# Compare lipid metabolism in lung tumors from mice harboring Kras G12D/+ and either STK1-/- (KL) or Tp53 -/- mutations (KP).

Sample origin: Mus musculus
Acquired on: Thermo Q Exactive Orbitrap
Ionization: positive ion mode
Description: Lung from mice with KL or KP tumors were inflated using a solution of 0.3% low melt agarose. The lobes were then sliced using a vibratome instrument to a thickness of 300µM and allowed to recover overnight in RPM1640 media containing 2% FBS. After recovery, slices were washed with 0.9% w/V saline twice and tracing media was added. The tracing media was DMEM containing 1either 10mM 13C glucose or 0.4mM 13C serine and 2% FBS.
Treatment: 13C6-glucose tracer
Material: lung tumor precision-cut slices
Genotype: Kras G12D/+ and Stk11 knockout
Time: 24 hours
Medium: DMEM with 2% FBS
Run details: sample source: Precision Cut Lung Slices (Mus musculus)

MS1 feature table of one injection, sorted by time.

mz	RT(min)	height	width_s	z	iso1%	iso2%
495.322	7.93	7.0e5	6	-	-	-
263.237	7.94	9.8e5	6	1	19	-
606.413	7.94	9.2e5	9	1	33	-
305.247	7.95	7.5e5	7	1	22	-
662.439	7.96	3.0e6	6	1	33	7
379.284	7.96	1.6e6	5	1	23	-
718.465	7.96	7.6e5	8	1	39	-
684.421	7.97	7.6e5	6	1	43	-
540.447	7.97	6.9e5	6	1	32	-
327.227	7.98	1.7e6	4	1	19	-
691.439	7.98	1.3e6	6	1	45	-
686.484	7.99	3.5e6	6	-	-	-
378.334	7.99	9.3e5	4	1	20	-
338.342	8.00	2.7e6	6	1	24	-
376.318	8.00	1.5e6	3	1	27	-
687.488	8.01	1.9e6	6	-	-	-
506.361	8.01	1.1e6	7	1	30	-
670.489	8.01	7.7e5	6	1	49	-
678.434	8.02	1.6e6	8	1	54	15
530.358	8.03	7.5e5	5	1	31	-
664.419	8.04	1.1e6	7	1	43	-
508.377	8.05	3.4e6	6	1	29	5
746.461	8.06	7.1e5	6	1	42	-
672.423	8.07	2.6e6	13	1	37	-
546.353	8.08	5.0e6	6	1	30	5
527.381	8.09	2.8e6	6	1	25	9
684.396	8.09	1.1e6	14	1	42	-
876.522	8.09	7.7e5	9	1	50	-
693.454	8.11	1.8e6	7	1	43	14
581.243	8.11	9.1e5	5	1	27	-
669.331	8.11	8.5e5	5	1	38	-
1273.603	8.11	7.8e5	4	1	69	31
686.358	8.11	7.0e5	5	1	36	-
697.361	8.12	4.0e6	5	1	37	8
1290.630	8.12	2.9e6	4	1	77	28
688.499	8.12	1.8e6	7	1	52	16
1295.585	8.12	1.3e6	4	1	68	29
947.554	8.12	1.2e6	4	1	48	18
972.481	8.12	1.1e6	3	2	102	-
675.261	8.12	1.1e6	6	1	33	-
